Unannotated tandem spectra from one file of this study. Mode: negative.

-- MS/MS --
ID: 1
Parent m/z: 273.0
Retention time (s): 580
m/z (Th);intensity
115.0;5
158.9;100
198.9;2
229.0;26

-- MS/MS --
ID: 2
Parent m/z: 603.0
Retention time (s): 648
m/z (Th);intensity
211.1;4
241.0;5
323.1;100
329.0;6
359.1;5
377.1;7
419.1;3
423.0;3
441.1;35
470.0;9
483.0;33
488.1;2
491.0;3
542.0;2
560.1;53
585.1;22

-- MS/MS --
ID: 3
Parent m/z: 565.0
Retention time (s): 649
m/z (Th);intensity
211.0;3
323.1;100
324.1;9
403.1;2

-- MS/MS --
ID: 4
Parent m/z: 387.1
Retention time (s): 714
m/z (Th);intensity
341.2;100

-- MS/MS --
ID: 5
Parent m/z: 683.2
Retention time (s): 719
m/z (Th);intensity
341.2;100

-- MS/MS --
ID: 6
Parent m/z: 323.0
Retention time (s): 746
m/z (Th);intensity
96.9;12
139.0;2
151.0;4
193.0;3
210.9;100
280.1;31

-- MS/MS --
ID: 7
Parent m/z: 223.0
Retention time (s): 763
m/z (Th);intensity
85.0;10
110.9;9
128.9;2
187.0;2
205.0;100

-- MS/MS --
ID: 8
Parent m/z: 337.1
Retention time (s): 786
m/z (Th);intensity
156.9;2
277.1;100

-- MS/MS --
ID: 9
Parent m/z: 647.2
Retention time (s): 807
m/z (Th);intensity
245.0;3
247.0;3
265.1;21
283.2;11
317.2;4
377.1;3
379.2;8
397.3;27
415.3;34
454.3;4
457.2;3
493.3;3
511.3;9
513.2;4
514.2;16
515.2;7
529.3;16
555.3;10
568.3;9
569.3;4
573.3;9
585.3;5
586.2;40
587.4;90
597.3;3
605.3;93
615.3;100
629.4;8

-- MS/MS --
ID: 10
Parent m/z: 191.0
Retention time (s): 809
m/z (Th);intensity
110.9;100
128.9;3
172.9;22

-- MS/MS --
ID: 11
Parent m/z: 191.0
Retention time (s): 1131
m/z (Th);intensity
110.9;100
129.0;3
172.9;21

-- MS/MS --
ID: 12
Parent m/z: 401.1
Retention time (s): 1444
m/z (Th);intensity
265.1;100
295.1;10
325.0;78
355.0;5
383.1;7

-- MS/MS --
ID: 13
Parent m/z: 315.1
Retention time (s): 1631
m/z (Th);intensity
108.0;5
109.0;9
121.0;2
151.1;7
151.9;38
152.9;100
163.0;9
165.0;14
179.1;4
181.0;3
194.9;5
207.0;3
225.1;12

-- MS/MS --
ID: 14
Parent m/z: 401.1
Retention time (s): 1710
m/z (Th);intensity
206.0;2
265.1;29
277.1;12
295.0;100
325.1;5
337.1;6
355.0;66
383.1;40

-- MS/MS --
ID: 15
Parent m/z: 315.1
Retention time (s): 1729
m/z (Th);intensity
107.9;5
109.0;8
151.1;5
152.0;35
153.0;100
153.9;12
163.0;8
165.0;13
178.9;2
181.1;2
195.0;4
207.0;4
225.1;7

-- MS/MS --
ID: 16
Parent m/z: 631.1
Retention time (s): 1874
m/z (Th);intensity
209.2;3
225.1;18
253.1;100
254.1;12
259.1;6
271.1;12
287.0;32
288.1;4
305.1;38
306.2;5
325.2;2
451.0;4
467.2;3
469.1;38
470.2;8
613.2;37
614.2;10

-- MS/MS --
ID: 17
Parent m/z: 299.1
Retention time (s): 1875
m/z (Th);intensity
93.0;2
113.0;3
136.9;100
151.0;5
179.0;83
209.0;22
211.0;27
239.0;84
281.1;10

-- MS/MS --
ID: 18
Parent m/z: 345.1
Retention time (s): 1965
m/z (Th);intensity
299.2;100

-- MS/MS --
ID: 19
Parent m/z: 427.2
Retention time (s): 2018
m/z (Th);intensity
381.2;100

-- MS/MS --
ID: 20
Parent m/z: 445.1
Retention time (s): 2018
m/z (Th);intensity
161.0;13
179.0;4
283.1;100

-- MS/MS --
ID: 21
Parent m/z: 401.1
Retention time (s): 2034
m/z (Th);intensity
249.1;20
267.2;100
357.1;6
383.1;4

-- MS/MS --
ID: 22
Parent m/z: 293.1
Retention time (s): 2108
m/z (Th);intensity
88.9;2
101.0;5
112.9;5
119.0;4
131.0;100
173.1;6
179.1;2

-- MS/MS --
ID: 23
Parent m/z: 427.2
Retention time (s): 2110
m/z (Th);intensity
381.3;100

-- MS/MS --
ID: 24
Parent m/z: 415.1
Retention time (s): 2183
m/z (Th);intensity
167.1;60
231.1;9
241.1;8
249.1;100
355.3;5
357.3;9
399.2;58

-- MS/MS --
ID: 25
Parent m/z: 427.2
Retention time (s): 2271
m/z (Th);intensity
381.2;100
383.3;40

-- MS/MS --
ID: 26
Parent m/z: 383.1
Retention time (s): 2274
m/z (Th);intensity
133.0;4
134.9;18
161.0;55
179.0;100
203.0;16
233.1;2
323.2;3

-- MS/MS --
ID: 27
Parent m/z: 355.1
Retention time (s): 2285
m/z (Th);intensity
134.0;5
160.1;5
175.1;42
193.0;100
217.0;60
235.1;10
247.1;2
265.2;5
295.1;5
337.1;2

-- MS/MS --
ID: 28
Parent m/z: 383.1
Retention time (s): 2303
m/z (Th);intensity
133.0;4
135.0;18
161.0;56
179.0;100
203.0;16

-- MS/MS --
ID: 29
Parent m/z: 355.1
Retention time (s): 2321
m/z (Th);intensity
134.0;4
160.1;3
175.1;36
193.0;100
194.1;4
217.1;59
218.1;3
235.0;10
247.0;2
265.1;4
295.1;6
337.1;3

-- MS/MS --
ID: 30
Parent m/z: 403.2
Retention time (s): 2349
m/z (Th);intensity
197.1;20
223.1;3
241.1;100
343.1;3

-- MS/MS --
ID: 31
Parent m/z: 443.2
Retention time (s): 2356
m/z (Th);intensity
125.0;5
142.9;3
281.1;100
299.1;70
341.1;86
381.1;32
395.3;3
396.3;30
397.3;10
399.1;5

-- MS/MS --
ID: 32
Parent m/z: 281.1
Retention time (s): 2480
m/z (Th);intensity
123.0;5
171.1;10
189.1;4
201.1;5
207.2;6
219.1;12
237.2;100
266.0;11

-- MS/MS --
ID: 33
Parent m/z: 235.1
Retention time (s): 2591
m/z (Th);intensity
149.1;6
176.0;5
191.0;100
207.1;2

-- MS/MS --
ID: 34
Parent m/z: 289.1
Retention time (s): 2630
m/z (Th);intensity
88.0;3
113.9;4
114.9;6
130.1;6
132.0;100
156.0;3
173.0;29
174.0;87
227.0;3
245.1;36
271.0;25

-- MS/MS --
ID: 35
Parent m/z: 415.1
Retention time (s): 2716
m/z (Th);intensity
192.1;6
207.0;100
368.4;2
397.3;2

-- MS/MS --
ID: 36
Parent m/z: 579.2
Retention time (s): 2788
m/z (Th);intensity
203.2;14
245.1;100
288.9;36
532.3;3

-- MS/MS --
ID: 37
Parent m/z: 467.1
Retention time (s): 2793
m/z (Th);intensity
379.2;3
381.2;92
423.3;100
449.1;4

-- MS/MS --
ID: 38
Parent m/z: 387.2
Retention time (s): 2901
m/z (Th);intensity
181.2;6
225.1;100

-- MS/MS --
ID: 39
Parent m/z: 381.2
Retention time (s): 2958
m/z (Th);intensity
319.4;3
335.2;100
363.2;59

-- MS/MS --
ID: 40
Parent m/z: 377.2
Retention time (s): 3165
m/z (Th);intensity
303.1;8
359.2;100

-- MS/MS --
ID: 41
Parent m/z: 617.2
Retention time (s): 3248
m/z (Th);intensity
179.1;3
193.1;2
235.1;11
251.1;3
265.2;5
281.2;10
295.3;5
341.2;4
423.3;2
441.2;39
442.3;8
455.3;4
506.3;33
507.3;100
508.3;25
573.3;42
574.3;12
585.3;17
586.4;5
599.3;4

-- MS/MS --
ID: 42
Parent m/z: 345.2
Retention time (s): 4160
m/z (Th);intensity
285.2;100
303.3;13
327.3;4

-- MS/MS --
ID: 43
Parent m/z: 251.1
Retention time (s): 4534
m/z (Th);intensity
139.0;1
141.1;1
151.0;2
165.2;1
166.8;1
171.2;1
177.3;1
179.3;1
181.2;1
189.1;2
195.2;1
206.1;2
207.1;8
208.1;3
209.3;2
220.6;1
221.2;3
222.1;5
223.1;10
224.3;2
230.2;1
233.2;8
235.0;1
251.1;100

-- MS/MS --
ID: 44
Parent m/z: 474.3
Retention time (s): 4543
m/z (Th);intensity
196.1;3
277.3;100

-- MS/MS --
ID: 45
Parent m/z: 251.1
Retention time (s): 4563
m/z (Th);intensity
82.9;1
96.8;3
107.9;1
123.3;2
146.1;1
147.0;2
149.1;1
155.9;3
165.1;1
167.0;1
177.2;1
178.1;1
181.2;1
191.1;3
195.2;2
205.1;5
206.2;11
207.2;25
208.1;16
209.2;8
215.0;2
217.1;2
221.1;4
222.3;10
223.1;16
233.3;15
235.2;4
251.1;100

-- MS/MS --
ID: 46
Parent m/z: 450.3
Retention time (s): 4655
m/z (Th);intensity
196.1;3
253.2;100

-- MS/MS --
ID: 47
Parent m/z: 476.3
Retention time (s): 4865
m/z (Th);intensity
279.3;100

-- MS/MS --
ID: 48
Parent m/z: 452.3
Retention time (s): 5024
m/z (Th);intensity
255.2;100

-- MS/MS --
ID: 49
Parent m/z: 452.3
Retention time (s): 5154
m/z (Th);intensity
255.3;100
256.3;17

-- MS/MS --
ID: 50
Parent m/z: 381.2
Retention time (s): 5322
m/z (Th);intensity
279.2;100
295.3;3
321.3;9
347.3;2
351.4;2
363.4;5

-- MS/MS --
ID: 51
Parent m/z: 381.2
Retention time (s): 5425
m/z (Th);intensity
279.3;100
321.3;2

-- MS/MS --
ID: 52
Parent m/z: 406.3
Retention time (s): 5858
m/z (Th);intensity
316.3;100
317.3;32
334.3;17
335.3;4
388.3;2
389.4;23

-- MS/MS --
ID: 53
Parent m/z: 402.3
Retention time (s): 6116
m/z (Th);intensity
314.3;2
315.3;12
316.3;100

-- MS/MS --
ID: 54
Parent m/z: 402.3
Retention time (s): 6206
m/z (Th);intensity
316.3;100
357.3;7
358.4;3

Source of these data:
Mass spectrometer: LTQ-FT
